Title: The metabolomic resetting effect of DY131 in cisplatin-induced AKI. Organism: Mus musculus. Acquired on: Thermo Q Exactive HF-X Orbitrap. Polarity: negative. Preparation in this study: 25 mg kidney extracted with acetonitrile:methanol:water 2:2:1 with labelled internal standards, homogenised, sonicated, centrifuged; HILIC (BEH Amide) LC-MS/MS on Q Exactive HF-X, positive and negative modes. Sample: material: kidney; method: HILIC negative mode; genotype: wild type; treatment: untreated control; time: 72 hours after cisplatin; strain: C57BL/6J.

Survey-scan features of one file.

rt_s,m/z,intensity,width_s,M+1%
471,231.027,1.3e5,5,-
471,338.038,1.1e5,7,-
471,194.905,6.9e4,7,-
471,82.953,4.9e4,17,-
472,238.904,2.8e4,11,-
473,168.990,1.6e5,6,-
473,166.983,3.9e4,7,-
473,233.154,2.2e4,11,-
474,266.958,1.2e5,7,-
474,236.947,8.6e4,10,-
474,95.951,5.2e4,66,-
474,555.065,2.9e4,5,-
475,661.073,8.3e4,5,-
475,406.050,7.9e4,4,-
475,321.973,7.0e4,4,-
475,208.001,4.0e4,6,-
475,257.006,3.2e4,25,-
475,98.955,2.4e5,10,-
475,196.894,2.0e5,11,-
475,414.846,1.7e5,7,-
475,292.923,1.5e5,8,-
475,254.913,1.0e5,8,-
475,334.879,8.1e4,8,-
475,314.905,6.9e4,8,-
475,512.823,3.9e4,7,-
475,278.949,3.6e4,7,-
475,325.184,3.3e4,11,-
475,271.999,3.0e4,8,-
476,158.924,5.0e4,11,-
476,412.882,4.3e4,6,-
476,436.827,2.5e4,5,-
477,146.045,2.1e5,6,-
477,259.022,1.1e5,5,-
477,156.990,9.3e4,7,-
477,350.999,7.3e4,4,-
477,157.122,5.7e4,9,-
477,276.004,4.6e4,14,-
477,160.910,2.5e4,18,-
478,294.962,1.7e5,5,-
478,234.941,1.3e5,6,-
478,92.024,2.4e4,23,-
478,218.945,2.0e4,5,-
479,223.986,6.3e4,4,-
480,196.037,1.5e5,11,-
480,320.989,6.1e4,6,-
480,460.062,3.7e4,5,-
481,264.942,1.8e5,3,-
481,132.029,1.7e5,4,-
481,204.014,1.3e5,4,-
481,677.111,6.0e4,5,-
482,438.019,1.6e5,4,-
482,360.035,1.5e5,5,-
482,378.045,5.0e4,4,-
482,317.146,3.7e4,6,-
482,173.081,3.3e4,21,-
482,261.001,3.1e4,6,-
483,322.957,1.7e5,5,-
483,340.968,1.1e5,4,-
483,275.088,1.1e5,6,-
483,217.119,8.0e4,5,-
483,153.006,6.6e4,4,-
483,85.003,5.6e4,57,-
483,217.988,4.2e4,6,-
483,102.018,3.8e4,77,-
483,326.988,3.3e4,14,-
484,281.031,1.0e5,5,-
484,214.941,5.2e4,12,-
484,114.055,4.9e4,42,-
484,219.977,3.3e4,6,-
484,222.014,2.7e4,8,-
485,254.900,1.9e5,6,-
485,224.980,7.7e4,4,-
485,370.924,6.5e4,5,-
485,259.970,5.3e4,9,-
487,233.957,1.4e5,7,-
487,303.130,1.2e5,4,-
487,559.178,5.1e4,4,-
487,442.016,4.5e4,9,-
487,271.022,4.5e4,5,-
487,337.055,4.0e4,5,-
487,74.024,3.3e4,20,-
488,232.952,1.5e5,12,-
488,318.094,3.7e4,5,-
488,226.012,1.8e4,13,-
489,266.053,9.0e4,4,-
489,263.967,2.5e4,6,-
489,392.963,4.0e4,3,-
489,208.001,2.0e4,32,-
490,260.124,1.6e5,10,-
490,577.009,1.2e5,4,-
490,462.065,1.2e5,4,-
490,274.104,5.6e4,5,-
490,212.032,3.7e4,9,-
490,324.973,2.7e4,11,-
491,306.962,1.6e5,7,-
491,158.992,1.0e5,4,-
491,292.994,8.7e4,6,-
491,337.007,4.1e4,4,-
491,314.905,2.8e4,11,-
492,441.032,1.8e5,6,-
492,218.946,1.7e5,7,-
492,423.022,8.7e4,5,-
492,402.995,5.8e4,5,-
492,270.986,5.7e4,4,-
492,236.956,5.5e4,7,-
492,439.018,4.1e4,6,-
492,334.879,3.3e4,7,-
492,268.983,1.7e4,8,-
492,164.034,1.6e4,10,-
493,368.059,2.7e4,6,-
495,203.103,1.1e5,6,-
495,398.052,1.1e5,4,-
495,245.006,1.0e5,6,-
495,640.140,7.7e4,4,-
495,427.539,3.8e4,5,-
495,797.112,3.5e4,4,-
495,380.015,2.4e4,6,-
495,513.018,2.2e4,5,-
496,293.175,1.6e4,5,-
496,289.948,1.5e4,6,-
497,280.035,1.5e5,8,-
497,400.028,5.2e4,4,-
497,659.054,1.7e4,5,-
497,199.133,1.7e4,11,-
497,160.910,1.7e4,15,-
498,122.984,6.8e4,7,-
498,475.988,1.8e4,10,-
499,317.182,9.6e4,6,-
500,336.061,5.1e4,4,-
500,189.003,2.5e4,5,-
500,198.982,2.1e4,20,-
500,378.012,2.1e4,8,-
501,259.022,1.9e5,5,-
501,394.977,1.1e5,3,-
501,402.995,5.8e4,4,-
502,217.943,1.0e5,4,-
502,156.990,9.7e4,80,-
502,250.144,2.6e4,29,-
502,160.039,1.9e4,42,-
502,227.201,1.7e4,8,-
502,406.542,1.2e5,4,-
502,86.024,2.2e4,18,-
502,276.951,1.7e4,19,-
503,383.996,1.7e5,4,-
503,173.081,2.4e4,11,-
503,312.855,2.1e4,8,-
504,370.967,1.1e5,4,-
504,314.028,2.5e4,4,-
505,334.880,2.2e4,6,-
506,264.951,4.5e4,4,-
506,398.013,2.2e4,5,-
507,259.022,1.9e5,4,-
507,547.999,1.1e5,4,-
507,273.495,1.0e5,3,-
507,576.025,4.5e4,5,-
507,226.995,4.2e4,7,-
507,352.968,3.1e4,4,-
507,505.988,3.0e4,7,-
507,458.012,1.5e4,8,-
508,408.957,4.7e4,5,-
509,312.918,5.7e4,7,-
509,270.002,1.6e4,7,-
509,226.011,1.5e4,8,-
509,182.996,1.5e4,7,-
511,258.985,1.4e5,5,-
511,353.002,1.4e5,3,-
511,361.018,1.9e4,11,-
511,423.029,1.8e4,6,-
511,163.024,1.3e4,7,-
511,268.973,1.2e4,11,-
512,377.014,4.4e4,3,-
512,339.036,3.7e4,6,-
513,230.529,3.9e4,4,-
513,263.041,3.9e4,7,-
514,462.066,2.9e4,5,-
515,269.211,1.4e4,18,-
516,563.992,6.1e4,3,-
516,153.029,1.7e4,11,-
516,199.133,1.4e4,12,-
517,392.072,7.1e4,5,-
517,158.924,1.9e4,8,-
517,202.025,1.8e4,25,-
517,169.086,1.0e4,14,-
518,325.992,3.0e4,5,-
520,218.006,2.5e4,76,-
521,209.029,2.7e4,62,-
521,164.034,2.0e4,11,-
521,108.044,1.2e4,7,-
522,186.964,1.0e5,45,-
523,196.894,2.0e5,24,-
523,274.872,6.0e4,23,-
523,429.018,2.8e4,6,-
523,197.894,2.6e4,28,-
523,311.855,1.7e4,27,-
523,209.975,1.6e4,32,-
523,207.050,1.6e4,11,-
524,308.854,1.7e4,26,-
525,254.913,1.4e5,42,-
525,236.902,6.4e4,33,-
525,105.018,4.0e4,188,-
